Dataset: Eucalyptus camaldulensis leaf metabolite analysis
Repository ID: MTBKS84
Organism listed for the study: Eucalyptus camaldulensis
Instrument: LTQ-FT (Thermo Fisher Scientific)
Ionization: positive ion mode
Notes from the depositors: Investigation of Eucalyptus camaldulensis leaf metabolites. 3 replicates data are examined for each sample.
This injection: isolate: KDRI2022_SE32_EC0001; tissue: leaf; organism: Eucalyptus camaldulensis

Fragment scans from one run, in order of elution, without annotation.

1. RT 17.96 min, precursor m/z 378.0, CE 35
mass/charge | int
:-: | :-:
310.0 | 100

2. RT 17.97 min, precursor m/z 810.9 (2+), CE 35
mass/charge | int
:-: | :-:
308.2 | 2
665.9 | 10
666.5 | 7
671.4 | 2
680.0 | 50
681.0 | 5
722.4 | 7
723.1 | 9
727.8 | 6
736.6 | 100
737.4 | 9
780.4 | 2
787.9 | 11
788.5 | 8
793.2 | 9
794.0 | 4
801.6 | 4
994.5 | 4
995.5 | 2
1065.5 | 7
1066.5 | 4
1164.5 | 19
1165.6 | 11
1221.6 | 8
1222.6 | 4

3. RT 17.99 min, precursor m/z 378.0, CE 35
mass/charge | int
:-: | :-:
310.0 | 100

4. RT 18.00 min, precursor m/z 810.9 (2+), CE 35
mass/charge | int
:-: | :-:
308.3 | 2
666.1 | 12
671.4 | 2
680.1 | 54
681.0 | 5
722.7 | 16
727.7 | 6
736.6 | 100
737.5 | 7
788.1 | 19
788.9 | 2
792.9 | 3
793.6 | 6
994.5 | 4
995.5 | 2
1065.5 | 8
1066.5 | 3
1164.5 | 18
1165.6 | 10
1221.5 | 8
1222.5 | 5

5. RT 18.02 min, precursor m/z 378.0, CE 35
mass/charge | int
:-: | :-:
310.0 | 100

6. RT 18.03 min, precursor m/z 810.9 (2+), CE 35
mass/charge | int
:-: | :-:
308.3 | 3
456.3 | 2
666.2 | 14
679.9 | 35
680.5 | 24
722.4 | 8
723.0 | 8
727.8 | 5
728.5 | 2
736.6 | 100
737.5 | 6
787.9 | 10
788.5 | 9
793.2 | 8
794.0 | 3
801.7 | 4
994.4 | 4
1065.5 | 8
1066.5 | 4
1164.5 | 19
1165.6 | 9
1221.6 | 7
1222.6 | 5

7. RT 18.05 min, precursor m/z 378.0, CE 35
mass/charge | int
:-: | :-:
310.0 | 100

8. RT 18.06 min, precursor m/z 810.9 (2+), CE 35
mass/charge | int
:-: | :-:
308.3 | 3
456.3 | 2
665.9 | 8
666.5 | 7
679.8 | 30
680.5 | 23
722.4 | 10
723.0 | 8
727.7 | 6
736.6 | 100
737.4 | 12
788.2 | 13
789.1 | 2
793.2 | 9
794.0 | 4
801.7 | 3
994.4 | 5
995.5 | 2
1065.5 | 8
1066.5 | 3
1164.5 | 18
1165.6 | 11
1221.6 | 7
1222.6 | 5

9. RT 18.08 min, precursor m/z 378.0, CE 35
mass/charge | int
:-: | :-:
310.0 | 100

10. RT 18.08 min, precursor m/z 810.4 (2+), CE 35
mass/charge | int
:-: | :-:
308.2 | 3
665.9 | 12
666.6 | 5
679.8 | 34
680.5 | 24
722.6 | 14
727.7 | 5
736.6 | 100
737.5 | 9
788.1 | 19
789.0 | 3
793.2 | 8
794.0 | 4
801.7 | 3
994.5 | 5
995.5 | 2
1065.5 | 9
1066.5 | 3
1164.5 | 18
1165.6 | 10
1166.7 | 2
1221.5 | 7
1222.6 | 5

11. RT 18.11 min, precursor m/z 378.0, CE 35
mass/charge | int
:-: | :-:
310.0 | 100

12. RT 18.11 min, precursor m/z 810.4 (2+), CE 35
mass/charge | int
:-: | :-:
308.2 | 3
421.3 | 2
439.3 | 3
456.2 | 2
538.4 | 3
555.3 | 2
665.8 | 16
666.5 | 14
671.5 | 3
680.1 | 85
681.0 | 7
722.4 | 13
723.1 | 12
727.7 | 9
728.4 | 3
736.3 | 100
737.0 | 74
780.5 | 2
787.9 | 19
788.6 | 15
792.8 | 6
793.6 | 12
801.7 | 4
994.4 | 6
995.5 | 3
1065.5 | 12
1066.5 | 7
1164.5 | 29
1165.6 | 17
1166.5 | 3
1221.6 | 13
1222.6 | 8

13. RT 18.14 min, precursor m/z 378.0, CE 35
mass/charge | int
:-: | :-:
309.9 | 100

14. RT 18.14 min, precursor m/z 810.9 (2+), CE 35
mass/charge | int
:-: | :-:
308.2 | 2
665.9 | 9
666.6 | 7
680.1 | 58
681.0 | 4
722.7 | 15
727.4 | 3
728.1 | 4
736.6 | 100
737.5 | 7
787.9 | 11
788.5 | 10
793.2 | 8
794.0 | 2
801.7 | 4
994.4 | 5
1065.5 | 7
1066.6 | 3
1164.5 | 18
1165.6 | 10
1166.6 | 2
1221.5 | 7
1222.6 | 5

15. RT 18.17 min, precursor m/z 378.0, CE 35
mass/charge | int
:-: | :-:
310.0 | 100

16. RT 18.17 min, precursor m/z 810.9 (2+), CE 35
mass/charge | int
:-: | :-:
308.2 | 4
421.3 | 2
439.2 | 2
456.2 | 3
538.3 | 3
555.3 | 2
626.5 | 2
665.9 | 15
666.5 | 11
671.2 | 3
679.9 | 53
680.5 | 41
722.4 | 13
723.2 | 12
727.7 | 8
736.4 | 100
737.0 | 77
787.9 | 18
788.6 | 17
792.7 | 4
793.5 | 12
801.7 | 6
994.5 | 6
995.5 | 3
1065.5 | 14
1066.5 | 7
1136.6 | 2
1164.5 | 32
1165.5 | 15
1166.6 | 2
1221.6 | 12
1222.6 | 7

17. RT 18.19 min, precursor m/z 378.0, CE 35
mass/charge | int
:-: | :-:
309.9 | 100

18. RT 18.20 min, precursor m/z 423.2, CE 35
mass/charge | int
:-: | :-:
261.1 | 100
262.2 | 5

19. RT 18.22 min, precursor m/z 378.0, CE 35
mass/charge | int
:-: | :-:
310.0 | 100

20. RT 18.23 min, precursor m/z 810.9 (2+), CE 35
mass/charge | int
:-: | :-:
308.3 | 3
456.2 | 2
666.1 | 14
680.0 | 58
681.1 | 4
722.6 | 14
728.0 | 4
736.6 | 100
737.4 | 9
788.1 | 16
789.0 | 2
793.2 | 10
794.0 | 4
801.7 | 5
994.5 | 4
1065.5 | 8
1066.4 | 4
1164.5 | 17
1165.6 | 10
1166.6 | 2
1221.6 | 9
1222.6 | 5

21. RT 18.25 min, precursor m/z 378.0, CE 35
mass/charge | int
:-: | :-:
310.0 | 100

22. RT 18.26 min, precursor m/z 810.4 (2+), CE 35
mass/charge | int
:-: | :-:
666.1 | 13
679.8 | 29
680.4 | 26
722.4 | 7
723.1 | 8
727.9 | 6
736.5 | 100
737.4 | 11
788.1 | 20
789.0 | 2
793.2 | 8
794.0 | 4
801.7 | 5
994.4 | 5
1065.4 | 8
1066.5 | 3
1164.5 | 19
1165.6 | 9
1221.5 | 7
1222.6 | 4

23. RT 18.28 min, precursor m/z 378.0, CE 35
mass/charge | int
:-: | :-:
310.0 | 100

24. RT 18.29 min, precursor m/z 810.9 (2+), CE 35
mass/charge | int
:-: | :-:
308.2 | 3
665.9 | 10
666.5 | 6
680.1 | 52
680.9 | 4
722.5 | 10
723.2 | 5
727.7 | 5
736.6 | 100
737.5 | 9
788.1 | 20
793.2 | 8
794.0 | 2
801.7 | 3
994.4 | 4
995.5 | 2
1065.5 | 7
1066.5 | 4
1164.5 | 18
1165.6 | 9
1221.5 | 7
1222.6 | 4

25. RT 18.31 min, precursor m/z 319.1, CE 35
mass/charge | int
:-: | :-:
157.2 | 100
185.1 | 6

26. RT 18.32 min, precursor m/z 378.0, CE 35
mass/charge | int
:-: | :-:
310.0 | 100

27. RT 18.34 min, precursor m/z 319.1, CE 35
mass/charge | int
:-: | :-:
157.1 | 100
185.1 | 7

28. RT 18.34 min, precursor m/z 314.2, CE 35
mass/charge | int
:-: | :-:
135.1 | 100
295.9 | 4
296.7 | 22

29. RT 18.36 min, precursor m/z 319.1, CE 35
mass/charge | int
:-: | :-:
157.1 | 100
185.1 | 6

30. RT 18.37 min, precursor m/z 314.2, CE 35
mass/charge | int
:-: | :-:
135.1 | 100
295.9 | 5
296.8 | 20
